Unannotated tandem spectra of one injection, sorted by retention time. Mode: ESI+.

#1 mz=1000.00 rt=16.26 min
53.003;9 55.055;7 56.965;22 57.070;13 58.065;13 59.049;9 60.045;5 63.998;15
70.065;32 72.044;7 72.937;25 74.998;6 77.999;44 81.070;6 84.081;19 84.960;11
86.096;10 87.004;64 88.004;12 88.076;15 90.948;23 98.060;5 98.984;48 99.948;6
106.992;6 108.958;12 113.964;100 115.964;7 131.974;14 140.070;10 149.023;13 276.232;20
294.243;45 295.245;6 336.264;39 337.268;7

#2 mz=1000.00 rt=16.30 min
53.003;7 55.055;5 56.965;21 57.034;4 57.070;8 58.065;15 59.049;9 60.045;7
63.998;15 70.013;5 70.065;23 71.029;4 72.044;5 72.937;23 74.998;5 77.999;45
79.021;4 84.081;14 84.960;12 86.096;6 87.004;57 88.004;10 88.076;16 90.948;20
97.065;6 98.984;39 99.948;5 106.992;6 108.958;8 113.964;100 115.964;6 131.974;12
149.023;7 276.232;5 294.242;12 336.264;10

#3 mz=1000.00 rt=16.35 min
53.003;11 53.998;5 55.055;7 56.965;23 57.034;5 57.070;10 58.065;14 59.049;8
60.045;6 63.998;20 70.013;5 70.065;35 72.044;8 72.937;23 74.998;5 77.999;42
81.070;6 84.081;20 84.960;9 86.096;11 87.004;59 88.004;13 88.076;12 90.948;26
97.065;26 98.060;5 98.984;83 99.948;7 106.992;7 108.958;12 111.968;5 113.964;100
115.964;7 131.974;14 149.023;14 223.205;12

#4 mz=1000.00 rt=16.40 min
53.003;7 55.055;5 56.965;22 57.070;8 58.065;14 59.049;7 60.045;5 60.056;8
63.998;15 70.065;29 71.029;5 71.049;5 72.044;7 72.937;22 77.999;46 81.070;5
84.081;17 84.960;8 86.096;9 87.004;61 88.004;12 88.076;9 90.948;23 97.065;80
98.984;99 99.948;5 106.992;5 108.958;8 113.964;100 115.964;6 131.974;13 149.023;10
156.174;5 198.196;6 223.205;44 224.209;5

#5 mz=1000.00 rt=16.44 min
53.003;6 55.055;4 56.965;13 57.070;5 58.065;8 60.045;4 60.056;10 63.998;13
70.065;16 71.049;4 72.044;5 72.937;16 77.999;27 79.021;3 81.070;4 84.081;12
84.960;5 86.096;5 87.004;42 88.004;7 88.076;6 90.948;11 97.065;100 98.068;4
98.984;80 99.948;4 106.992;4 108.958;7 113.964;67 115.964;4 131.974;8 149.023;6
156.174;6 198.196;8 223.205;61 224.209;8

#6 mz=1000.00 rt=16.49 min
53.003;6 55.055;5 56.965;14 57.070;6 58.065;11 59.049;4 60.045;4 60.056;9
63.998;14 70.065;18 71.049;5 72.044;5 72.937;16 77.999;29 81.070;4 84.081;13
84.960;8 86.096;7 87.004;43 88.004;7 88.076;7 90.948;13 97.065;86 98.060;4
98.984;100 99.948;5 108.958;7 113.964;69 115.964;5 121.065;5 131.974;8 149.023;7
156.174;4 198.196;7 223.206;55 224.209;6

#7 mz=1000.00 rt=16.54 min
53.003;8 53.998;4 55.055;6 56.965;15 57.070;6 58.066;13 59.050;5 60.045;4
60.056;5 63.998;11 70.065;20 71.029;4 72.045;5 72.937;17 77.999;32 79.018;4
81.070;4 84.081;14 84.960;6 86.097;6 87.004;53 88.004;9 88.076;7 90.948;15
97.065;52 98.060;3 98.984;100 106.992;4 108.958;7 113.964;76 115.964;4 121.065;5
131.974;7 149.023;7 149.096;4 223.206;24

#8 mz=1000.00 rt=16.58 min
53.003;8 53.998;4 55.055;6 56.965;20 57.070;9 58.065;23 59.049;7 60.045;8
63.998;20 70.065;27 72.044;7 72.937;21 74.998;5 77.999;38 79.021;5 81.070;4
84.081;16 84.960;10 86.096;12 87.004;52 88.004;11 88.076;12 90.948;18 97.065;19
98.060;4 98.984;100 99.948;5 106.992;5 108.958;9 113.964;90 115.964;5 121.065;5
131.974;12 149.023;9 149.096;4 223.205;11

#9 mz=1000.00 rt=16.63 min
53.003;8 55.055;6 56.943;4 56.965;20 57.070;8 58.065;29 59.049;5 60.045;4
63.998;19 70.013;4 70.065;26 72.044;6 72.937;21 74.998;7 77.999;43 79.021;4
81.070;5 84.081;17 84.960;9 86.096;9 87.004;64 88.004;12 88.076;9 90.948;21
91.054;4 97.065;4 98.060;4 98.984;90 99.948;5 106.992;6 108.958;9 113.964;100
115.964;5 121.065;4 131.974;11 149.023;11

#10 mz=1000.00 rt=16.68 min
53.003;9 53.998;4 55.055;6 56.942;4 56.965;21 57.070;9 58.065;31 59.049;7
60.045;7 62.929;4 63.998;25 70.065;27 71.029;5 72.044;6 72.937;24 74.998;6
77.999;39 79.018;5 79.021;6 81.070;4 84.081;18 84.960;10 86.096;9 87.004;60
88.004;13 88.076;11 90.948;23 98.060;4 98.984;79 99.948;6 106.992;4 108.958;10
113.964;100 115.964;7 131.974;13 149.023;12

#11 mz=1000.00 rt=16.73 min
53.003;7 53.998;4 55.055;4 56.965;23 57.070;5 58.066;25 59.050;4 60.045;9
62.929;4 63.998;17 70.013;5 70.065;23 71.029;4 72.045;7 72.937;20 74.998;4
77.999;40 79.018;3 79.021;6 84.081;14 84.960;11 86.097;7 87.004;52 88.004;10
88.076;14 90.948;22 98.984;47 99.948;4 103.075;3 106.992;5 108.958;7 111.968;5
113.964;100 115.964;7 131.974;13 149.023;6

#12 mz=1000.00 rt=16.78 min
53.003;8 53.998;5 55.055;8 56.965;21 57.070;9 58.065;19 59.049;7 60.045;6
62.929;4 63.998;21 70.013;6 70.065;30 71.029;5 72.044;8 72.937;23 74.998;5
77.999;42 79.018;5 81.070;5 84.081;19 84.960;10 86.096;9 87.004;65 88.004;14
88.076;11 90.948;27 91.054;4 98.060;5 98.984;74 99.948;6 106.992;5 108.958;12
113.964;100 115.964;7 131.974;13 149.023;12

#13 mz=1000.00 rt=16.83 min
53.003;9 53.998;5 55.055;6 56.943;4 56.965;19 57.070;7 58.066;16 59.050;6
60.045;6 62.929;4 63.998;22 70.065;27 72.045;8 72.937;22 74.998;5 77.999;42
79.021;5 81.070;4 84.081;18 84.960;9 86.097;10 87.004;62 88.004;12 88.076;10
89.002;4 90.948;21 91.054;5 98.060;5 98.984;62 99.948;7 106.992;5 108.958;12
113.964;100 115.964;6 131.974;11 149.024;11

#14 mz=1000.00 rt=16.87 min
53.003;8 53.998;4 55.055;6 56.942;4 56.965;21 57.070;6 58.065;16 59.049;5
60.045;8 62.929;4 63.998;25 69.070;4 70.065;26 71.029;4 72.044;6 72.937;22
74.998;5 77.999;43 79.021;7 84.081;19 84.960;10 86.096;8 87.004;63 88.004;11
88.076;10 89.002;4 90.948;20 98.060;4 98.984;53 99.948;5 106.992;5 108.958;8
113.964;100 115.964;6 131.974;11 149.023;10

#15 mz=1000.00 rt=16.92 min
53.003;8 53.998;5 55.055;6 56.965;23 57.070;8 58.066;17 59.049;5 60.045;8
62.929;4 63.998;34 69.070;4 70.013;6 70.065;30 71.029;5 72.045;7 72.937;22
74.998;5 77.999;44 79.018;4 79.021;9 81.070;4 84.081;16 84.960;11 86.096;9
87.004;63 88.004;13 88.076;10 90.948;22 98.984;62 99.948;5 106.992;6 108.958;10
113.964;100 115.964;6 131.974;12 149.023;10

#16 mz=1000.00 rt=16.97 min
53.003;10 53.998;5 55.055;7 56.965;22 57.070;7 58.066;16 59.050;6 60.045;7
63.998;27 69.070;6 70.013;4 70.065;34 72.045;9 72.937;23 74.998;6 77.999;47
79.018;5 79.021;6 81.070;5 84.081;17 84.960;10 86.096;9 87.004;61 88.004;12
88.076;10 90.948;29 98.060;6 98.984;66 99.948;5 108.958;9 113.964;100 115.964;7
131.974;12 149.023;11 308.259;5 350.281;5

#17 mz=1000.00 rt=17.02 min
53.003;8 53.998;4 55.055;6 56.965;21 57.070;6 58.065;18 59.049;5 60.045;10
63.998;29 69.070;5 70.013;4 70.065;26 72.044;6 72.937;22 77.999;45 79.018;4
79.021;8 81.070;5 84.081;17 84.960;9 86.060;5 86.096;7 87.004;64 88.004;11
88.076;15 90.948;17 98.984;43 99.948;4 106.992;5 108.958;7 113.964;100 115.964;7
131.974;12 149.023;9 308.258;5 350.280;5

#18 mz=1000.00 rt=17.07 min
53.003;10 53.998;5 55.055;9 56.965;20 57.070;9 58.066;17 59.050;6 60.045;8
63.998;33 67.054;6 69.070;7 70.065;29 72.045;8 72.937;23 74.998;5 77.999;39
79.021;8 81.070;9 84.081;19 84.960;11 86.060;5 86.097;10 87.004;58 88.004;11
88.076;12 90.948;23 95.086;8 98.060;5 98.984;58 99.948;6 106.992;5 108.958;9
113.964;100 115.964;8 131.974;11 149.023;11

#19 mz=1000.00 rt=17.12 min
53.003;8 53.039;5 55.055;10 56.943;6 56.965;10 57.070;10 58.065;22 59.049;7
60.045;13 61.011;11 62.929;5 62.990;4 63.998;100 69.070;5 70.065;26 72.044;9
72.937;17 77.999;21 79.021;29 81.070;7 84.081;16 84.960;16 86.096;5 87.004;36
88.004;7 88.076;18 90.948;15 91.054;5 95.085;6 98.984;44 103.075;5 108.958;5
113.964;56 119.085;8 131.974;6 149.023;9

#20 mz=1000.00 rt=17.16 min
53.003;12 53.039;7 53.998;7 55.055;10 56.965;20 57.070;10 58.066;18 59.049;7
60.045;9 63.998;34 67.054;11 69.070;7 70.065;31 71.086;7 72.045;9 72.937;25
74.998;7 77.999;41 79.021;7 81.070;15 84.081;19 84.960;12 86.060;9 86.097;10
87.004;61 88.004;11 88.076;15 90.948;23 95.086;11 98.984;61 99.948;6 108.958;10
113.964;100 115.964;7 131.974;12 149.023;11

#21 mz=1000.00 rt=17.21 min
53.003;11 53.998;5 55.055;8 56.965;21 57.070;10 58.065;17 59.049;8 60.045;8
63.998;22 67.054;9 69.070;7 70.065;32 71.086;6 72.045;9 72.937;23 74.998;6
77.999;42 79.018;5 81.070;13 84.081;20 84.960;11 86.060;6 86.096;12 87.004;64
88.004;12 88.076;13 89.002;5 90.948;23 95.086;10 98.984;63 99.948;6 108.958;10
113.964;100 115.964;7 131.974;14 149.023;13

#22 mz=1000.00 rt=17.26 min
53.003;10 53.998;6 55.055;8 56.965;21 57.070;9 58.065;16 59.049;6 60.045;7
63.998;17 67.054;5 70.065;30 71.029;5 72.044;8 72.937;24 74.998;5 77.999;40
81.070;9 83.085;5 84.081;18 84.960;10 86.096;10 87.004;61 88.004;15 88.076;12
90.948;23 91.054;5 95.085;7 98.060;6 98.984;57 99.948;7 106.992;5 108.958;10
113.964;100 115.964;7 131.974;12 149.023;12

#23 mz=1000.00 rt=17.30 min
53.003;6 55.055;4 56.943;4 56.965;24 57.070;4 58.065;17 59.049;4 60.045;9
62.929;5 63.998;13 70.013;5 70.065;23 71.029;5 72.044;5 72.937;21 74.998;4
77.999;40 79.018;4 79.021;4 84.081;14 84.960;11 86.096;5 87.004;52 88.004;10
88.076;15 90.948;19 98.984;33 99.948;4 106.992;4 108.958;7 111.968;4 113.964;100
115.964;6 131.974;11 149.023;5 154.990;4

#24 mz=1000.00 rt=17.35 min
53.003;9 53.998;5 55.055;6 56.965;23 57.070;7 58.065;16 59.049;7 60.045;5
63.998;11 69.070;7 70.013;5 70.065;27 71.029;5 72.044;6 72.937;21 74.998;7
77.999;45 81.070;5 84.081;17 84.960;11 86.096;8 87.004;64 88.004;13 88.076;10
89.002;5 90.948;23 98.060;5 98.984;53 99.948;6 106.992;4 108.958;10 113.964;100
115.964;6 131.974;10 149.023;10 268.263;10

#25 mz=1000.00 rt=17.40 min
53.003;9 53.998;5 55.055;6 56.965;23 57.070;5 58.065;17 59.049;6 60.045;7
62.929;4 63.998;13 69.070;6 70.013;4 70.065;28 72.044;6 72.937;20 74.998;5
77.999;45 79.018;4 81.070;5 84.081;16 84.960;10 86.096;8 87.004;57 88.004;12
88.076;11 90.948;24 91.054;4 98.984;49 99.948;4 106.992;4 108.958;9 113.964;100
115.964;8 131.974;11 149.023;9 268.263;14

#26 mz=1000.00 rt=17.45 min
53.003;8 53.998;5 55.055;7 56.965;21 57.070;7 58.065;15 59.049;7 60.045;6
63.998;11 69.070;9 70.013;4 70.065;28 72.044;6 72.937;20 74.998;4 77.999;45
79.018;5 81.070;5 84.081;15 84.960;10 86.096;8 87.004;65 88.004;10 88.076;12
89.002;4 90.948;20 98.060;5 98.984;51 99.948;6 106.992;5 108.958;9 113.964;100
115.964;6 131.974;12 149.023;9 268.263;16

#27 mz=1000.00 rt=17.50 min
53.003;9 53.998;4 55.055;6 56.965;23 57.070;7 58.065;15 59.049;5 60.045;5
62.929;4 63.998;10 69.070;8 70.013;5 70.065;28 72.044;6 72.937;21 74.998;5
77.999;47 79.018;4 81.070;4 84.081;17 84.960;11 86.096;7 87.004;60 88.004;13
88.076;11 89.002;4 90.948;25 98.060;5 98.984;52 99.948;5 108.958;10 113.964;100
115.964;7 131.974;13 149.023;9 268.263;8

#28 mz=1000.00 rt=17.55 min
53.003;9 53.998;5 55.055;6 56.965;24 57.070;7 58.065;14 59.049;5 60.045;5
63.998;8 69.070;8 70.013;5 70.065;28 72.044;7 72.937;21 74.998;6 77.999;43
79.018;4 81.070;5 84.081;15 84.960;10 86.096;8 87.004;57 88.004;14 88.076;11
89.002;5 90.948;29 98.060;4 98.984;56 99.948;6 106.992;4 108.958;11 113.964;100
115.964;7 131.974;13 149.023;11 268.263;5

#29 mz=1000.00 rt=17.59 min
53.003;7 55.055;6 56.942;5 56.965;22 57.070;7 58.065;15 59.049;6 60.045;9
62.929;5 63.998;13 69.070;4 70.013;4 70.065;24 71.029;5 72.044;6 72.937;21
77.999;41 79.018;4 84.081;17 84.960;11 86.096;8 87.004;58 88.004;13 88.076;12
89.002;5 90.948;20 98.060;5 98.984;41 99.948;6 106.992;5 108.958;10 113.964;100
115.964;8 131.974;14 149.023;9 149.096;5

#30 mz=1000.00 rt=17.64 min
53.003;8 53.998;5 55.055;6 56.965;23 57.070;6 58.065;16 59.049;5 60.045;6
62.929;5 63.998;11 69.070;5 70.013;5 70.065;28 71.029;5 72.044;6 72.937;21
74.998;5 77.999;40 79.018;5 84.081;17 84.960;12 86.096;9 87.004;58 88.004;12
88.076;11 89.002;5 90.948;26 98.984;49 99.948;6 108.958;11 111.968;5 113.964;100
115.964;7 131.974;14 149.023;9 149.096;7

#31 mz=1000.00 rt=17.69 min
53.003;7 53.998;5 55.055;6 56.965;22 57.070;7 58.065;15 59.049;7 60.045;6
62.929;5 63.998;10 70.013;5 70.065;27 71.029;5 72.044;7 72.937;22 74.998;6
77.999;46 79.018;6 84.081;17 84.960;10 86.096;9 87.004;68 88.004;14 88.076;11
89.002;5 90.948;24 98.060;5 98.984;54 99.948;6 108.958;12 111.968;4 113.964;100
115.964;6 131.974;13 149.023;13 149.096;11

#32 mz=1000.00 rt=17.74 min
53.003;7 53.998;5 55.055;5 56.965;23 57.070;6 58.065;14 59.049;5 60.045;7
62.929;5 63.998;12 69.070;4 70.013;5 70.065;24 72.044;8 72.937;21 74.998;6
77.999;44 79.018;6 84.081;19 84.960;9 86.096;7 87.004;59 88.004;12 88.076;12
90.948;23 98.060;4 98.984;46 99.948;5 108.958;9 111.968;4 113.964;100 115.964;7
131.974;14 149.023;11 149.096;8 154.990;4

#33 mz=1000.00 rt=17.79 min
53.003;8 53.998;6 55.055;5 56.965;23 57.070;7 58.065;17 59.049;6 60.045;5
62.929;5 63.998;10 70.013;6 70.065;29 71.029;5 72.044;7 72.937;19 74.998;6
77.999;43 79.018;6 81.070;5 84.081;16 84.960;11 86.096;11 87.004;60 88.004;13
88.076;10 90.948;26 98.060;4 98.984;54 99.948;7 103.075;5 108.958;12 113.964;100
115.964;8 131.974;16 149.023;11 149.096;6

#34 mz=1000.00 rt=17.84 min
53.003;8 53.998;5 55.055;6 56.965;26 57.070;6 58.065;16 59.049;6 60.045;5
62.929;4 63.998;9 69.070;5 70.013;5 70.065;31 71.029;5 72.044;7 72.937;21
74.998;6 77.999;46 79.018;6 84.081;18 84.960;11 86.096;9 87.004;65 88.004;15
88.076;10 90.948;27 98.060;5 98.984;54 99.948;6 103.075;6 108.958;11 111.968;5
113.964;100 115.964;7 131.974;13 149.023;12

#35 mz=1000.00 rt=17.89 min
53.003;9 53.998;5 55.055;5 56.965;23 57.070;6 58.065;16 59.049;6 60.045;7
62.929;6 63.998;11 70.013;5 70.065;26 71.029;5 72.044;7 72.937;20 74.998;5
77.999;43 79.018;5 81.070;4 84.081;17 84.960;10 86.096;9 87.004;55 88.004;14
88.076;12 90.948;25 98.060;4 98.984;46 99.948;6 103.075;7 108.958;11 111.968;5
113.964;100 115.964;9 131.974;12 149.023;11

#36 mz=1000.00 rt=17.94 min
53.003;9 53.998;6 55.055;5 56.965;24 57.070;7 58.065;17 59.049;5 60.045;5
62.929;6 63.998;11 65.992;4 70.013;6 70.065;28 72.044;7 72.937;19 74.998;6
77.999;44 79.018;5 84.081;16 84.960;11 86.096;9 87.004;61 88.004;13 88.076;10
89.002;4 90.948;28 98.060;5 98.984;50 99.948;5 103.075;6 108.958;9 111.968;4
113.964;100 115.964;7 131.974;13 149.023;11

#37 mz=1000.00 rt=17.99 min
53.003;9 53.998;5 55.055;5 56.965;25 57.070;6 58.065;17 59.049;5 60.045;5
62.929;6 63.998;9 70.013;5 70.065;28 72.044;6 72.937;20 74.998;6 77.999;43
79.018;5 81.070;5 84.081;16 84.960;11 86.096;9 87.004;57 88.004;14 88.076;10
89.002;5 90.948;29 98.060;5 98.984;48 99.948;6 103.075;5 106.992;4 108.958;9
113.964;100 115.964;7 131.974;13 149.023;11

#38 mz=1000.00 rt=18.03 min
53.003;8 53.998;5 55.055;5 56.965;23 57.070;6 58.065;16 59.049;5 60.045;6
62.929;6 63.998;10 70.013;6 70.065;26 71.029;5 72.044;6 72.937;19 74.998;5
77.999;42 79.018;7 84.081;16 84.960;11 86.096;9 87.004;54 88.004;14 88.076;13
89.002;4 90.948;26 98.060;4 98.984;46 99.948;6 106.992;4 108.958;10 111.968;4
113.964;100 115.964;8 131.974;15 149.023;10

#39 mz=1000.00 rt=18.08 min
53.003;8 53.998;6 55.055;4 56.965;25 57.070;6 58.065;16 59.049;5 60.045;5
62.929;6 63.998;9 70.013;6 70.065;29 71.029;4 72.044;7 72.937;19 74.998;5
77.999;44 79.018;6 84.081;16 84.960;11 86.096;9 87.004;56 88.004;15 88.076;11
89.002;5 90.948;29 98.060;5 98.984;51 99.948;6 106.992;4 108.958;11 111.968;4
113.964;100 115.964;8 131.974;15 149.023;10

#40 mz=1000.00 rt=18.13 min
53.003;7 53.998;5 55.055;5 56.943;4 56.965;24 57.070;7 58.065;16 59.049;5
60.045;6 62.929;6 63.998;9 70.013;6 70.065;26 71.029;4 72.044;7 72.937;23
74.998;7 77.999;43 79.018;5 84.081;16 84.960;12 86.096;9 87.004;58 88.004;15
88.076;11 89.002;4 90.948;25 98.060;5 98.984;44 99.948;7 108.958;11 111.968;4
113.964;100 115.964;8 131.974;16 149.023;11

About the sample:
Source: Actinokineospora sp. EG49
Instrument: Q Exactive
Sample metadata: strain: EG49; method: Q Exactive
Study: Actinokineospora EG49 elicitation
